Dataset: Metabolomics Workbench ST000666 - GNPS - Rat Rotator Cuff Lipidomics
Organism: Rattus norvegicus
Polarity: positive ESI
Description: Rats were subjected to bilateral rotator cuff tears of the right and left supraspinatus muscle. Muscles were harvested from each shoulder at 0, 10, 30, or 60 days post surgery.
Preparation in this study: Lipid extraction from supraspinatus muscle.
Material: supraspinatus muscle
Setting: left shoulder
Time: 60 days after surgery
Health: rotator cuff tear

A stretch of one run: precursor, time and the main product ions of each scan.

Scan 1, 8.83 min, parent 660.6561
264.2685 [2]
313.2732 [4]
341.3020 [10]
369.3351 [4]
573.4861 [25]
607.5632 [66]
642.6015 [7]
647.5012 [100]
647.6118 [4]
660.6561 [9]

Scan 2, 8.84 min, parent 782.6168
184.0730 [32]
197.0798 [13]
437.3626 [3]
695.5300 [2]
709.5533 [4]
723.6259 [8]
727.5645 [100]

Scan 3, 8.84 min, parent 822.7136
184.0731 [13]
264.2681 [2]
549.4877 [4]
723.6242 [2]
727.5645 [29]
782.5680 [100]
822.7203 [24]

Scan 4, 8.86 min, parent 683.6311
369.3371 [4]
381.2994 [6]
382.3030 [8]
383.3146 [37]
384.3184 [45]
409.3301 [49]
410.3340 [76]
412.3492 [5]
577.5159 [16]
578.5206 [100]
599.5021 [31]
623.5020 [21]
633.5800 [19]
668.6158 [5]

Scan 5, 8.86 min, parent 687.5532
381.3019 [4]
382.3021 [5]
383.3159 [24]
384.3171 [27]
409.3300 [32]
410.3335 [51]
411.3474 [3]
412.3483 [3]
577.5189 [14]
578.5221 [87]
599.5020 [5]
623.5079 [4]
683.5996 [100]
687.5496 [96]

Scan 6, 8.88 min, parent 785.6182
59.0637 [2]
184.0726 [10]
487.3732 [2]
599.5002 [10]
603.5352 [3]
652.5336 [2]
732.6108 [9]
744.5854 [3]
749.5453 [15]
749.6350 [100]
785.6269 [79]

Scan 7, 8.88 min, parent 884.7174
184.0733 [22]
573.4854 [2]
587.4626 [2]
613.4792 [3]
785.6254 [3]
843.7264 [100]
867.7005 [7]
884.7119 [51]

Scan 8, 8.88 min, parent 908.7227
184.0721 [8]
563.4609 [5]
573.4839 [7]
577.5172 [6]
587.4630 [7]
589.4770 [6]
613.4745 [7]
617.5105 [6]
714.5709 [10]
843.7252 [100]
867.6963 [10]
873.7540 [7]
884.7131 [95]
891.7042 [5]

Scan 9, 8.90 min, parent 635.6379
252.2695 [9]
264.2695 [100]
265.2722 [3]
266.2756 [2]
282.2792 [15]
368.3878 [3]
602.6210 [3]
614.6225 [11]
632.6338 [82]
635.6405 [21]

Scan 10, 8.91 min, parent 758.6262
184.0736 [59]
411.3450 [15]
435.3470 [51]
437.3625 [65]
457.3304 [11]
463.3775 [9]
573.4885 [9]
601.5174 [71]
629.5471 [10]
653.5438 [9]
714.5728 [7]
717.6035 [8]
734.6292 [100]
741.5999 [10]

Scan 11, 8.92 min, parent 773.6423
184.0736 [23]
313.2563 [2]
411.3481 [6]
435.3428 [4]
437.3639 [7]
457.3305 [5]
601.5139 [6]
629.5485 [2]
653.5466 [5]
734.6296 [14]
741.5970 [2]
758.5701 [100]
773.6395 [9]

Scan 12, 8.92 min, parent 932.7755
184.0737 [14]
493.3892 [2]
575.5034 [2]
603.5383 [5]
615.4944 [4]
632.4915 [2]
633.5032 [3]
689.6453 [3]
758.5704 [3]
830.6894 [8]
846.6940 [100]
897.7558 [6]
932.7863 [46]

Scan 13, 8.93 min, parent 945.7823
59.0639 [3]
493.3853 [1]
533.4208 [1]
603.5355 [3]
615.4966 [3]
631.4984 [1]
632.4948 [1]
633.4965 [1]
830.6793 [1]
846.6942 [21]
897.7569 [2]
932.7903 [19]
942.7990 [1]
945.7850 [100]

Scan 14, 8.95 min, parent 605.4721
217.0173 [14]
275.1996 [1]
293.2106 [16]
411.0461 [12]
429.0382 [1]
587.0499 [2]
603.5592 [1]
605.4739 [100]

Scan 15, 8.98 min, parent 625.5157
163.1496 [1]
239.2385 [1]
339.2864 [1]
549.4843 [28]
551.4985 [13]
551.5640 [1]
551.6322 [3]
625.5181 [100]

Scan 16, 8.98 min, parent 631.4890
293.2094 [5]
549.4873 [17]
551.4987 [8]
625.5172 [100]
631.4907 [32]

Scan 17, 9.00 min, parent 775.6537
59.0635 [6]
383.3170 [3]
397.3324 [8]
551.5069 [4]
565.5149 [5]
647.4623 [4]
649.4630 [54]
670.6016 [14]
670.6724 [5]
739.4137 [2]
739.5825 [100]
739.6584 [2]
775.6526 [28]

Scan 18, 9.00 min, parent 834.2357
221.0824 [3]
355.0695 [10]
356.0694 [5]
357.0674 [8]
397.3307 [4]
565.5184 [3]
649.4616 [25]
670.5992 [9]
739.5853 [61]
775.5405 [5]
775.5685 [3]
775.5990 [7]
775.6585 [33]
834.2393 [100]

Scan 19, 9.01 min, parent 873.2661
59.0639 [5]
184.0735 [100]
573.4845 [13]
575.5018 [65]
577.5139 [4]
599.5037 [36]
601.5186 [12]
853.7249 [29]
855.7437 [18]
873.2673 [77]

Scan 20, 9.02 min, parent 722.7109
397.3307 [33]
409.3297 [32]
423.3459 [87]
425.3611 [32]
449.3596 [20]
575.5007 [28]
577.5186 [37]
589.5146 [11]
591.5314 [31]
603.5339 [28]
617.5472 [13]
646.6496 [36]
696.6117 [100]
722.7090 [85]

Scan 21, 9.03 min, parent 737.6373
409.3303 [8]
423.3452 [46]
425.3622 [21]
449.3600 [12]
575.4984 [12]
577.5186 [7]
589.5191 [7]
603.5352 [21]
617.5522 [8]
646.6426 [9]
696.6097 [21]
722.6251 [100]
722.7089 [41]
737.6359 [28]

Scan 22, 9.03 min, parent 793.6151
184.0730 [14]
437.3608 [2]
461.3593 [5]
463.3776 [11]
465.3903 [3]
489.3929 [4]
573.4827 [7]
599.4997 [10]
652.5352 [4]
722.6286 [5]
722.7118 [2]
743.6226 [4]
760.5934 [100]
793.6113 [41]

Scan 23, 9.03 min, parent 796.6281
184.0739 [10]
463.3758 [11]
489.3916 [8]
573.4842 [12]
599.5048 [10]
627.5361 [7]
652.5345 [19]
655.5613 [5]
722.6288 [7]
760.5795 [91]
760.6398 [51]
763.5479 [5]
793.6133 [100]
796.6241 [49]

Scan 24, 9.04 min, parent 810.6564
184.0727 [69]
489.3941 [10]
491.4076 [10]
513.3904 [5]
537.4507 [7]
551.4979 [6]
616.1729 [19]
623.5037 [6]
760.5837 [20]
760.6448 [12]
793.6115 [26]
796.5824 [10]
796.6313 [18]
801.6776 [100]

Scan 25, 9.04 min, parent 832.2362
184.0730 [13]
355.0678 [2]
489.3932 [3]
491.4124 [3]
616.1699 [8]
760.6280 [3]
793.6289 [3]
801.6724 [14]
810.2030 [4]
810.5999 [100]
832.2363 [9]

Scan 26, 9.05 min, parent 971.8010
59.0639 [3]
575.5100 [3]
597.4839 [3]
599.4985 [5]
601.5178 [6]
602.5120 [2]
604.5349 [2]
616.5044 [2]
617.5062 [4]
879.7384 [29]
886.7488 [2]
901.7653 [24]
914.7658 [39]
971.7960 [100]

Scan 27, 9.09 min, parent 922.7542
184.0725 [3]
264.2684 [11]
282.2793 [2]
577.5155 [3]
601.5186 [3]
623.4996 [3]
625.5148 [2]
628.6342 [4]
646.6461 [39]
649.5182 [2]
664.6544 [6]
728.5868 [2]
905.7368 [3]
922.7598 [100]

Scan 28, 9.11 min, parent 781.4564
601.5170 [100]
727.5815 [33]
781.4597 [18]

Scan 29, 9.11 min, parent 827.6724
59.0638 [2]
184.0728 [11]
439.3759 [3]
463.3722 [2]
489.3930 [13]
491.4103 [5]
575.4948 [2]
597.4894 [5]
599.5036 [12]
601.5151 [2]
769.6333 [6]
784.6411 [20]
786.4277 [3]
786.6495 [100]

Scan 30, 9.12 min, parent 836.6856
489.3919 [15]
491.4051 [9]
523.4691 [17]
549.4875 [14]
563.4647 [48]
565.4796 [13]
577.5202 [14]
591.4952 [23]
599.5043 [16]
784.6417 [16]
786.6001 [59]
786.6565 [57]
819.6995 [9]
827.6958 [100]
